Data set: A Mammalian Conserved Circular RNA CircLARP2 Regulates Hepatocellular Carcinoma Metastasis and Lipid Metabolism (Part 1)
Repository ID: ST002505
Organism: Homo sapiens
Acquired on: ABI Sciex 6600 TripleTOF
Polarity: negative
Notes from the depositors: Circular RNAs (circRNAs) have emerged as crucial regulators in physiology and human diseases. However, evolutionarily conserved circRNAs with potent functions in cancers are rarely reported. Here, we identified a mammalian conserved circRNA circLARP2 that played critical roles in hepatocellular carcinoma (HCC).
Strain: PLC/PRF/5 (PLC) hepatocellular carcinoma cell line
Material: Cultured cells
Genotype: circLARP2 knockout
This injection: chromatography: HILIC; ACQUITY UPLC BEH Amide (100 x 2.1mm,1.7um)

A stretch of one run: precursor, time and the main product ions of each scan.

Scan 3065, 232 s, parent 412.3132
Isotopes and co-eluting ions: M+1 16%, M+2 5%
  Ion m/z    height
 102.0566      12.1
 110.8933      18.1
 112.8939      12.1
 128.0326      18.1
 130.9812      18.1
 143.0424      18.1
 145.0932      12.1
 148.9865      24.1
 155.0428      12.1
 158.1268      30.2
 180.0616      12.1
 186.0423      24.1
 187.0402     100.0
 208.9630      24.1
 280.9767      18.1
 324.3239      18.1
 368.3320      18.1
 412.3123      18.1

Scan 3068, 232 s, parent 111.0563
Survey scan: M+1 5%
  Ion m/z    height
  40.0202      50.0
  41.0003      25.0
  42.0006     100.0
  43.0156      25.0
  71.0173      25.0
  80.9655      25.0
  89.0180      50.0
  89.0220      25.0

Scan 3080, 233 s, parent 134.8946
  Ion m/z    height
  99.9285     100.0
 134.8935      13.3

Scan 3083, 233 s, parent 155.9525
  Ion m/z    height
  41.9960      25.0
  43.0008      25.0
  61.9906     100.0
  83.9330      25.0

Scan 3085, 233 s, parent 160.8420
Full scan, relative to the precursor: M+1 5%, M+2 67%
  Ion m/z    height
  88.0410     100.0
 160.8382      50.0

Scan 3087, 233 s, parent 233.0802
  Ion m/z    height
  89.0246     100.0

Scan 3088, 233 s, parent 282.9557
  Ion m/z    height
  73.0325       9.3
  89.0206       9.3
 111.0206      18.6
 115.0133       9.3
 115.0239      27.9
 151.0309       9.3
 157.0032      27.9
 167.9505      46.6
 187.0382       9.3
 200.9907     100.0
 233.1460       9.3
 233.1546       9.3
 246.9647       9.3
 246.9757       9.3

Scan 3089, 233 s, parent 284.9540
  Ion m/z    height
  59.0071      20.0
  89.0246     100.0
  89.0326      20.0
 156.9962      20.0
 158.9991      20.0
 167.9450      40.0
 169.9394      40.0
 169.9522      60.0
 194.9648      20.0
 200.9927      60.0
 202.9857     100.0
 246.9735      20.0

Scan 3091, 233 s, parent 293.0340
  Ion m/z    height
  43.0183       3.2
  89.0259     100.0
 115.0193       3.2
 148.9915       4.9
 200.9947       3.2
 221.0080       8.1

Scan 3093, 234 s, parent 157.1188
  Ion m/z    height
  59.0158     100.0

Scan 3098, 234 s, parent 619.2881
  Ion m/z    height
 152.9955      22.5
 170.9980       1.3
 189.0324       3.8
 189.9667       1.3
 222.9990       2.5
 241.0189       6.3
 262.9622       1.3
 283.2564       2.5
 303.2298      11.3
 315.0484      10.7
 333.0409       1.3
 439.2089       2.5
 597.4203       1.3
 599.2626       1.3
 599.3074      15.6
 600.2916       1.3
 617.3491       1.3
 619.2813     100.0

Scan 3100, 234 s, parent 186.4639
  Ion m/z    height
  43.0008      15.1
  71.0125       5.0
  89.0233      16.2
 114.0254       6.1
 115.0224     100.0

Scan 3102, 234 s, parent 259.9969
  Ion m/z    height
  43.0147       2.6
  89.0233     100.0
 115.0164       2.6
 132.0027       5.3

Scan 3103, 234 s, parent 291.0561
  Ion m/z    height
  43.0211       2.6
  89.0233     100.0
 127.0217       2.6
 199.0076       9.8
 201.0247       4.4

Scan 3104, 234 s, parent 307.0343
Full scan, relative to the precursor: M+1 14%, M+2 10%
  Ion m/z    height
  89.0233     100.0
 127.0281       4.0
 128.9867       8.0
 130.9667       4.0
 140.9894       4.0
 143.0020      21.9
 199.0076       8.0
 200.9749      20.0
 201.0207       4.0
 212.9671       8.0
 214.9835      87.6
 217.0011      26.4
 217.0176       4.0
 307.0319      12.0

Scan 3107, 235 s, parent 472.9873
  Ion m/z    height
  89.0233     100.0
 187.0421       2.0
 217.0094      47.1

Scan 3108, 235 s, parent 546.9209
  Ion m/z    height
  89.0233      94.4
 162.9550      68.4
 189.0286       2.4
 201.0247       3.5
 217.0094     100.0
 218.0207       2.4
 290.9442       4.7
 291.0520       8.6
 291.0760       3.5
 307.0368       2.4
 460.2483       2.4

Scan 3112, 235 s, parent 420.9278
  Ion m/z    height
  89.0233     100.0
 162.9568       6.2
 164.9503      22.0
 203.0219       3.0
 217.0135       7.1

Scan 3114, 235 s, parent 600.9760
  Ion m/z    height
  89.0260      22.2
 152.9955       3.8
 217.0094     100.0
 345.0064       2.3
 435.2514       5.5

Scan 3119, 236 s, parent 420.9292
  Ion m/z    height
  89.0233     100.0
 115.0224      15.1
 162.9586       3.8
 164.9557      16.1
 187.0402       2.5
 217.0135       4.8

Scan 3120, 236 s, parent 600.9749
  Ion m/z    height
  89.0233      20.4
 217.0135     100.0
 218.0144       2.2
 344.9986       2.3

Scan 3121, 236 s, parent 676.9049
  Ion m/z    height
  89.0273      15.5
 162.9568      12.2
 164.9557       7.4
 217.0094     100.0
 218.0144       2.3
 219.0094      12.6
 290.9418       9.2
 292.9465       6.7
 345.0038       3.1
 418.9295       2.3
 420.9278       7.2
 601.3319       2.3

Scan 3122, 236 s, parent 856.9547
  Ion m/z    height
  89.0247       5.8
 217.0114     100.0
 218.0186       4.3
 219.0094       2.9
 292.9465       2.9
 344.9934      35.7
 472.9901      88.6
 473.9868       2.9
 600.5844       5.8
 600.9736      23.1
 827.3896       4.3

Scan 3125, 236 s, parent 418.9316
  Ion m/z    height
  43.0184       2.7
  89.0247     100.0
 162.9586      15.7
 201.0227       2.7
 217.0114       4.4

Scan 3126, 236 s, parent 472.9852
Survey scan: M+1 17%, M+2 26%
  Ion m/z    height
  89.0233     100.0
 217.0135      41.4

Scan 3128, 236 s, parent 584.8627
  Ion m/z    height
  89.0260      20.7
 152.9938      33.4
 162.9550       8.3
 172.9808       4.1
 187.0017       8.3
 201.0386     100.0
 217.0094      34.4
 329.0196       8.3
 417.2401       4.1
 435.2485      39.0
 436.2545       8.3
 522.2491       4.1

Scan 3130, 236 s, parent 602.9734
  Ion m/z    height
  89.0273      36.2
  90.0298       4.5
 144.8733       2.2
 152.9886       2.2
 164.9503       4.5
 217.0176     100.0
 218.0207       6.7
 219.0135      50.9
 220.0149       2.2
 281.2405       4.5
 281.2547       2.2
 315.0510       2.2
 597.3141      17.2
 598.2864       2.2

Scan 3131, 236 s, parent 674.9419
  Ion m/z    height
  89.0247      17.0
 162.9568      12.9
 217.0135     100.0
 219.0156       5.6
 290.9489       5.6
 291.0616       4.2
 344.9986       2.8
 418.9467       7.0
 472.9962       2.8
 597.3004       4.2
 597.3381       2.8

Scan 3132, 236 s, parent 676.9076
  Ion m/z    height
  89.0220      11.1
 156.9945       2.2
 162.9604      30.8
 164.9576       8.9
 187.0036       4.5
 217.0114     100.0
 218.0124       4.5
 219.0114      13.8
 290.9442       8.9
 292.9272       4.5
 292.9369       8.9
 344.9882       2.2
 345.0117       2.2
 347.0007       2.2
 418.9295       6.7
 418.9467       2.2
 420.9307      14.5
 597.3210       4.5

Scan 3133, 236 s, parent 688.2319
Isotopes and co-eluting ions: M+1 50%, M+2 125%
  Ion m/z    height
  89.0273       9.6
 152.9921       4.8
 162.9586       4.8
 164.9648       9.6
 217.0156      29.0
 219.0031       4.8
 277.9793       4.8
 290.9394       4.8
 292.9369       4.8
 359.0151       4.8
 418.9208       9.6
 418.9410       9.6
 560.2355     100.0
 561.2370       4.8
 688.2346      14.4
